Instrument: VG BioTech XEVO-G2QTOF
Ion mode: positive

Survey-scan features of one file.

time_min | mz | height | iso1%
0.07 | 182.959 | 1.5e2 | -
0.10 | 139.962 | 3.3e2 | -
0.10 | 145.955 | 1.4e2 | -
0.10 | 97.966 | 2.1e2 | -
0.11 | 118.944 | 2.1e2 | -
0.13 | 171.991 | 1.6e2 | -
0.13 | 156.966 | 1.5e2 | -
0.13 | 117.931 | 2.0e2 | -
0.14 | 154.969 | 1.5e2 | -
0.15 | 145.929 | 2.1e2 | -
0.16 | 142.961 | 2.5e2 | -
0.20 | 107.950 | 2.3e2 | -
0.20 | 142.957 | 1.5e2 | -
0.21 | 184.987 | 1.9e2 | -
0.21 | 171.995 | 1.5e2 | -
0.22 | 145.950 | 1.2e2 | -
0.22 | 156.963 | 1.4e2 | -
0.23 | 146.939 | 1.3e2 | -
0.24 | 97.970 | 1.3e2 | -
0.25 | 169.974 | 1.2e2 | -
0.27 | 159.967 | 3.6e2 | -
0.27 | 171.987 | 1.2e2 | -
0.28 | 156.969 | 2.0e2 | -
0.28 | 97.970 | 1.6e2 | -
0.29 | 143.965 | 1.6e2 | -
0.30 | 184.985 | 2.5e2 | -
0.30 | 145.931 | 1.9e2 | -
0.30 | 96.962 | 1.4e2 | -
0.30 | 169.976 | 1.3e2 | -
0.30 | 154.966 | 1.8e2 | -
0.31 | 163.937 | 2.3e2 | -
0.31 | 182.957 | 1.4e2 | -
0.31 | 97.967 | 1.6e2 | -
0.32 | 117.935 | 1.9e2 | -
0.32 | 171.992 | 1.7e2 | -
0.32 | 118.939 | 1.7e2 | -
0.35 | 147.934 | 1.2e2 | -
0.37 | 143.961 | 2.2e2 | -
0.40 | 169.975 | 1.3e2 | -
0.41 | 142.965 | 1.4e2 | -
0.42 | 107.947 | 1.4e2 | -
0.43 | 117.934 | 2.7e2 | -
0.43 | 139.963 | 2.7e2 | -
0.43 | 184.988 | 1.5e2 | -
0.44 | 163.940 | 3.7e2 | -
0.44 | 136.955 | 1.4e2 | -
0.45 | 143.959 | 3.6e2 | -
0.45 | 149.928 | 1.2e2 | -
0.46 | 128.949 | 4.3e2 | -
0.46 | 159.968 | 3.1e2 | -
0.46 | 156.965 | 2.3e2 | -
0.46 | 142.959 | 2.2e2 | -
0.46 | 145.928 | 1.8e2 | -
0.47 | 184.984 | 2.7e2 | -
0.47 | 107.949 | 1.7e2 | -
0.51 | 147.932 | 1.4e2 | -
0.52 | 149.931 | 1.3e2 | -
0.52 | 184.987 | 2.0e2 | -
0.53 | 97.971 | 1.2e2 | -
0.54 | 140.993 | 1.3e2 | -
0.54 | 97.967 | 2.4e2 | -
0.54 | 171.988 | 1.3e2 | -
0.57 | 182.983 | 3.8e2 | -
0.57 | 107.947 | 1.8e2 | -
0.57 | 139.962 | 1.3e2 | -
0.58 | 107.952 | 1.6e2 | -
0.59 | 145.931 | 2.3e2 | -
0.59 | 128.969 | 1.3e2 | -
0.59 | 145.955 | 1.7e2 | -
0.60 | 142.962 | 1.7e2 | -
0.62 | 159.969 | 2.3e2 | -
0.62 | 118.943 | 3.0e2 | -
0.63 | 163.940 | 2.9e2 | -
0.63 | 139.961 | 1.5e2 | -
0.63 | 139.964 | 2.1e2 | -
0.63 | 156.963 | 1.3e2 | -
0.66 | 96.957 | 1.2e2 | -
0.67 | 117.934 | 2.0e2 | -
0.67 | 184.983 | 2.0e2 | -
0.68 | 159.963 | 1.6e2 | -
0.68 | 223.063 | 1.2e2 | -
0.69 | 135.941 | 1.9e2 | -
0.72 | 158.012 | 3.9e2 | -
0.72 | 115.987 | 3.7e2 | -
0.72 | 272.943 | 2.9e2 | -
0.72 | 244.946 | 1.4e2 | -
0.72 | 221.931 | 1.4e2 | -
0.74 | 271.947 | 3.1e2 | -
0.74 | 228.968 | 2.6e2 | -
0.74 | 288.956 | 2.3e2 | -
0.74 | 298.949 | 2.1e2 | -
0.74 | 316.958 | 1.8e2 | -
0.74 | 95.044 | 1.4e2 | -
0.75 | 68.983 | 3.6e2 | -
0.75 | 106.999 | 2.9e2 | -
0.75 | 82.538 | 2.7e2 | -
0.75 | 123.040 | 2.6e2 | -
0.75 | 100.024 | 2.2e2 | -
0.75 | 160.993 | 1.6e2 | -
0.87 | 87.043 | 1.7e2 | -
0.93 | 140.993 | 4.0e2 | -
0.93 | 381.034 | 2.3e2 | -
0.95 | 99.044 | 3.5e2 | -
0.95 | 490.163 | 3.3e2 | -
0.95 | 265.016 | 2.6e2 | -
0.95 | 335.070 | 2.0e2 | -
0.95 | 399.144 | 1.2e2 | -
0.96 | 150.978 | 3.8e2 | -
0.96 | 70.065 | 3.4e2 | -
0.96 | 134.027 | 3.3e2 | -
0.96 | 410.012 | 2.8e2 | -
0.96 | 136.060 | 2.5e2 | -
0.96 | 113.024 | 2.3e2 | -
0.96 | 204.081 | 2.3e2 | -
0.96 | 432.173 | 1.8e2 | -
0.96 | 223.062 | 1.6e2 | -
0.96 | 101.021 | 1.6e2 | -
0.96 | 206.103 | 1.5e2 | -
0.98 | 613.157 | 4.0e2 | -
0.98 | 231.095 | 2.0e2 | -
0.98 | 337.084 | 1.9e2 | -
0.98 | 289.059 | 1.8e2 | -
0.98 | 368.003 | 1.6e2 | -
0.98 | 448.162 | 1.4e2 | -
1.00 | 332.562 | 1.6e2 | -
1.01 | 495.013 | 3.4e2 | -
1.01 | 531.067 | 1.6e2 | -
1.02 | 517.012 | 3.3e2 | -
1.02 | 143.033 | 2.0e2 | -
1.05 | 189.042 | 3.7e2 | -
1.05 | 233.981 | 1.6e2 | -
1.05 | 307.580 | 1.3e2 | -
1.06 | 172.059 | 3.7e2 | -
1.06 | 129.019 | 2.7e2 | -
1.06 | 405.018 | 1.5e2 | -
1.07 | 89.024 | 2.0e2 | -
1.07 | 131.032 | 1.8e2 | -
1.07 | 146.163 | 1.3e2 | -
1.08 | 98.980 | 2.6e2 | -
1.08 | 286.922 | 2.3e2 | -
1.08 | 168.985 | 1.6e2 | -
1.08 | 367.997 | 1.4e2 | -
1.08 | 275.979 | 1.4e2 | -
1.09 | 495.017 | 1.4e2 | -
1.10 | 150.076 | 3.8e2 | -
1.10 | 363.968 | 3.0e2 | -
1.10 | 181.042 | 1.2e2 | -
1.10 | 84.045 | 3.2e2 | -
1.10 | 89.022 | 3.1e2 | -
1.10 | 307.080 | 3.1e2 | -
1.10 | 286.916 | 2.5e2 | -
1.10 | 302.059 | 2.3e2 | -
1.10 | 82.030 | 1.8e2 | -
1.10 | 71.013 | 1.3e2 | -
1.11 | 230.986 | 3.2e2 | -
1.11 | 160.061 | 2.2e2 | -
1.11 | 300.047 | 1.9e2 | -
1.11 | 159.944 | 1.2e2 | -
1.12 | 229.972 | 2.5e2 | -
1.12 | 131.037 | 2.0e2 | -
1.12 | 231.970 | 1.8e2 | -
1.12 | 177.955 | 1.3e2 | -
1.12 | 404.993 | 1.2e2 | -
1.13 | 157.011 | 3.2e2 | -
1.13 | 264.108 | 3.0e2 | -
1.13 | 405.009 | 1.8e2 | -
1.13 | 102.056 | 1.8e2 | -
1.13 | 340.079 | 1.6e2 | -
1.14 | 131.034 | 3.2e2 | -
1.14 | 174.075 | 3.0e2 | -
1.14 | 262.096 | 3.0e2 | -
1.15 | 346.044 | 3.8e2 | -
1.15 | 291.064 | 1.4e2 | -
1.15 | 180.052 | 1.9e2 | -
1.15 | 178.039 | 1.6e2 | -
1.16 | 229.949 | 2.6e2 | -
1.16 | 130.965 | 2.2e2 | -
1.16 | 340.083 | 1.3e2 | -
1.16 | 173.059 | 1.3e2 | -
1.19 | 175.024 | 2.4e2 | -
1.19 | 264.104 | 2.0e2 | -
1.19 | 302.069 | 1.9e2 | -
1.20 | 136.060 | 2.4e2 | -
1.20 | 124.035 | 2.0e2 | -
1.22 | 263.021 | 2.9e2 | -
1.22 | 302.136 | 2.8e2 | -
1.22 | 348.061 | 1.5e2 | -
1.22 | 381.094 | 1.4e2 | -
1.22 | 114.971 | 1.2e2 | -
1.23 | 300.045 | 1.5e2 | -
1.23 | 158.960 | 3.5e2 | -
1.23 | 113.965 | 2.8e2 | -
1.24 | 128.950 | 2.5e2 | -
1.24 | 264.109 | 1.3e2 | -
1.24 | 251.075 | 2.0e2 | -
1.25 | 130.967 | 2.5e2 | -
1.25 | 302.126 | 2.0e2 | -
1.25 | 127.038 | 1.9e2 | -
1.26 | 157.016 | 1.9e2 | -
1.26 | 263.017 | 2.9e2 | -
1.26 | 158.956 | 1.9e2 | -
1.26 | 189.038 | 1.8e2 | -
1.26 | 138.056 | 1.4e2 | -
1.27 | 136.064 | 2.2e2 | -
1.27 | 101.022 | 1.7e2 | -
1.27 | 182.984 | 1.2e2 | -
1.28 | 172.061 | 1.5e2 | -
1.29 | 160.095 | 2.4e2 | -
1.29 | 136.060 | 2.1e2 | -
1.30 | 307.077 | 2.0e2 | -
1.30 | 263.960 | 1.8e2 | -
1.35 | 226.068 | 3.6e2 | -
1.35 | 100.040 | 2.8e2 | -
1.35 | 148.058 | 2.4e2 | -
1.35 | 102.057 | 1.7e2 | -
1.36 | 393.980 | 3.0e2 | -
1.36 | 104.052 | 2.1e2 | -
1.36 | 140.004 | 1.8e2 | -
1.37 | 251.068 | 3.6e2 | -
1.37 | 413.156 | 1.7e2 | -
1.37 | 138.055 | 1.4e2 | -
1.37 | 323.976 | 1.3e2 | -
1.37 | 482.103 | 1.3e2 | -
1.38 | 340.077 | 2.6e2 | -
1.38 | 238.093 | 2.3e2 | -
1.38 | 102.053 | 1.7e2 | -
1.38 | 172.973 | 1.2e2 | -
1.39 | 291.065 | 2.3e2 | -
1.39 | 335.947 | 2.3e2 | -
1.40 | 231.099 | 2.2e2 | -
1.41 | 188.093 | 2.4e2 | -
1.41 | 309.166 | 2.2e2 | -
1.42 | 230.985 | 2.9e2 | -
1.42 | 173.057 | 2.4e2 | -
1.42 | 335.934 | 1.8e2 | -
1.42 | 304.062 | 1.8e2 | -
1.42 | 291.955 | 1.6e2 | -
1.42 | 307.082 | 1.5e2 | -
1.42 | 264.960 | 1.4e2 | -
1.42 | 346.052 | 1.4e2 | -
1.42 | 247.094 | 1.3e2 | -
1.43 | 305.971 | 1.3e2 | -
1.44 | 381.076 | 1.8e2 | -
1.44 | 102.056 | 1.8e2 | -
1.44 | 162.077 | 1.7e2 | -
1.44 | 161.968 | 1.5e2 | -
1.48 | 148.061 | 2.9e2 | -
1.48 | 428.037 | 1.2e2 | -
1.48 | 175.024 | 3.6e2 | -
1.48 | 438.978 | 3.0e2 | -
1.48 | 137.062 | 1.5e2 | -
1.49 | 141.960 | 4.1e2 | -
1.49 | 201.954 | 2.9e2 | -
1.49 | 188.091 | 2.7e2 | -
1.50 | 282.123 | 2.5e2 | -
1.50 | 437.966 | 3.5e2 | -
1.50 | 438.970 | 2.4e2 | -
1.50 | 98.985 | 2.4e2 | -
1.51 | 437.971 | 3.8e2 | -
1.52 | 335.940 | 3.8e2 | -
1.52 | 202.955 | 3.2e2 | -
1.52 | 193.031 | 1.3e2 | -
1.53 | 263.959 | 3.6e2 | -
1.53 | 332.563 | 2.3e2 | -
1.53 | 287.981 | 2.0e2 | -
1.53 | 162.074 | 1.9e2 | -
1.53 | 102.054 | 1.9e2 | -
1.53 | 84.041 | 1.4e2 | -
1.53 | 153.129 | 1.2e2 | -
1.53 | 149.929 | 1.2e2 | -
1.54 | 542.070 | 1.5e2 | -
1.55 | 664.114 | 2.6e2 | -
1.55 | 307.078 | 1.4e2 | -
1.56 | 381.078 | 3.0e2 | 22
1.56 | 120.064 | 1.9e2 | -
1.57 | 170.081 | 1.7e2 | -
1.57 | 664.135 | 1.3e2 | -
1.57 | 161.113 | 1.3e2 | -
1.57 | 147.031 | 2.9e2 | -
1.57 | 166.085 | 1.3e2 | -
1.58 | 140.995 | 1.7e2 | -
1.58 | 142.087 | 1.3e2 | -
1.58 | 146.078 | 1.3e2 | -
1.58 | 115.039 | 1.2e2 | -
1.58 | 123.057 | 2.4e2 | -
1.58 | 127.039 | 1.6e2 | -
1.58 | 291.952 | 1.4e2 | -
1.58 | 202.950 | 3.6e2 | -
1.58 | 143.958 | 1.9e2 | -
1.58 | 381.091 | 1.6e2 | -
1.58 | 144.069 | 1.3e2 | -
1.59 | 120.070 | 1.9e2 | -
1.59 | 256.129 | 3.3e2 | -
1.59 | 428.037 | 2.5e2 | -
1.59 | 114.052 | 1.6e2 | -
1.59 | 332.565 | 1.6e2 | -
1.59 | 524.068 | 1.4e2 | -
1.59 | 118.939 | 1.2e2 | -
1.60 | 157.009 | 2.0e2 | -
1.60 | 179.046 | 1.5e2 | -
1.60 | 188.094 | 3.8e2 | -
1.60 | 381.078 | 1.5e2 | -
1.63 | 135.944 | 1.4e2 | -
1.63 | 128.951 | 3.5e2 | -
1.63 | 157.017 | 1.9e2 | -
1.64 | 256.127 | 2.3e2 | -
1.64 | 130.967 | 3.9e2 | -
1.64 | 184.986 | 1.2e2 | -
1.65 | 381.085 | 2.6e2 | -
1.65 | 307.080 | 1.3e2 | -
1.65 | 157.012 | 1.7e2 | -
1.65 | 290.128 | 1.3e2 | -
1.65 | 162.079 | 1.3e2 | -
1.65 | 186.957 | 2.1e2 | -
1.65 | 114.970 | 1.2e2 | -
1.66 | 202.949 | 3.3e2 | -
1.66 | 96.960 | 1.6e2 | -
1.66 | 172.062 | 1.4e2 | -
1.67 | 190.072 | 2.4e2 | -
1.67 | 148.062 | 2.1e2 | -
1.67 | 114.056 | 1.4e2 | -
1.67 | 309.093 | 1.5e2 | -
1.67 | 381.072 | 1.2e2 | -
1.67 | 174.075 | 1.2e2 | -
1.68 | 190.067 | 2.2e2 | -
1.69 | 130.965 | 3.8e2 | -
1.69 | 113.964 | 1.9e2 | -
1.69 | 143.959 | 1.6e2 | -
1.69 | 113.966 | 1.5e2 | -
1.69 | 172.066 | 1.2e2 | -
1.70 | 184.985 | 2.1e2 | -
1.70 | 143.120 | 1.7e2 | -
1.71 | 182.986 | 1.5e2 | -
1.71 | 148.058 | 1.8e2 | -
1.71 | 111.019 | 1.3e2 | -
1.71 | 172.058 | 1.2e2 | -
1.72 | 112.093 | 1.7e2 | -
1.73 | 130.969 | 4.1e2 | -
1.73 | 228.119 | 2.2e2 | -
1.73 | 230.983 | 2.7e2 | -
1.74 | 157.013 | 1.7e2 | -
1.74 | 139.048 | 1.4e2 | -
1.75 | 139.000 | 3.0e2 | -
1.75 | 381.079 | 2.5e2 | -
1.75 | 202.946 | 1.9e2 | -
1.75 | 113.034 | 3.4e2 | -
1.75 | 241.152 | 2.7e2 | -
1.75 | 213.978 | 2.4e2 | -
1.75 | 330.065 | 2.4e2 | -
1.75 | 245.983 | 1.6e2 | -
1.75 | 113.959 | 1.4e2 | -
1.76 | 228.123 | 4.2e2 | -
1.76 | 170.065 | 4.1e2 | -
1.76 | 123.040 | 2.6e2 | -
1.76 | 147.044 | 2.5e2 | -
1.76 | 189.956 | 2.1e2 | -
1.76 | 261.942 | 1.3e2 | -
1.76 | 215.980 | 1.2e2 | -
1.79 | 148.061 | 3.6e2 | -
1.79 | 147.040 | 2.2e2 | -
1.79 | 73.027 | 1.8e2 | -
1.79 | 184.986 | 1.5e2 | -
1.80 | 176.090 | 4.3e2 | -
1.80 | 193.066 | 1.3e2 | -
1.81 | 166.072 | 4.0e2 | -
1.81 | 298.572 | 3.7e2 | -
1.81 | 484.115 | 3.2e2 | -
1.81 | 613.154 | 3.0e2 | 50
1.81 | 241.159 | 2.6e2 | -
1.81 | 328.125 | 2.0e2 | -
1.81 | 247.130 | 1.3e2 | -
1.82 | 613.168 | 2.7e2 | -
1.82 | 166.084 | 1.9e2 | -
1.82 | 269.566 | 1.8e2 | -
1.83 | 130.084 | 1.8e2 | -
1.83 | 113.963 | 2.0e2 | -
1.83 | 179.049 | 1.8e2 | -
1.84 | 346.058 | 4.0e2 | -
1.85 | 158.001 | 1.7e2 | -
1.85 | 181.049 | 1.7e2 | -
1.88 | 176.042 | 2.3e2 | -
1.88 | 230.945 | 1.8e2 | -
1.88 | 111.019 | 1.3e2 | -
1.89 | 182.985 | 1.7e2 | -
1.89 | 348.078 | 1.4e2 | -
1.89 | 141.954 | 3.2e2 | -
1.89 | 171.990 | 2.3e2 | -
1.89 | 186.957 | 1.4e2 | -
1.89 | 145.050 | 1.3e2 | -
1.89 | 87.100 | 1.3e2 | -
1.89 | 140.106 | 1.2e2 | -
1.90 | 284.096 | 3.4e2 | -
1.90 | 129.020 | 1.9e2 | -
1.90 | 157.015 | 1.3e2 | -
1.93 | 130.966 | 3.8e2 | -
1.93 | 130.051 | 2.5e2 | -
1.93 | 110.021 | 1.5e2 | -
1.93 | 148.059 | 1.3e2 | -
1.94 | 128.950 | 3.7e2 | -
1.94 | 113.967 | 2.1e2 | -
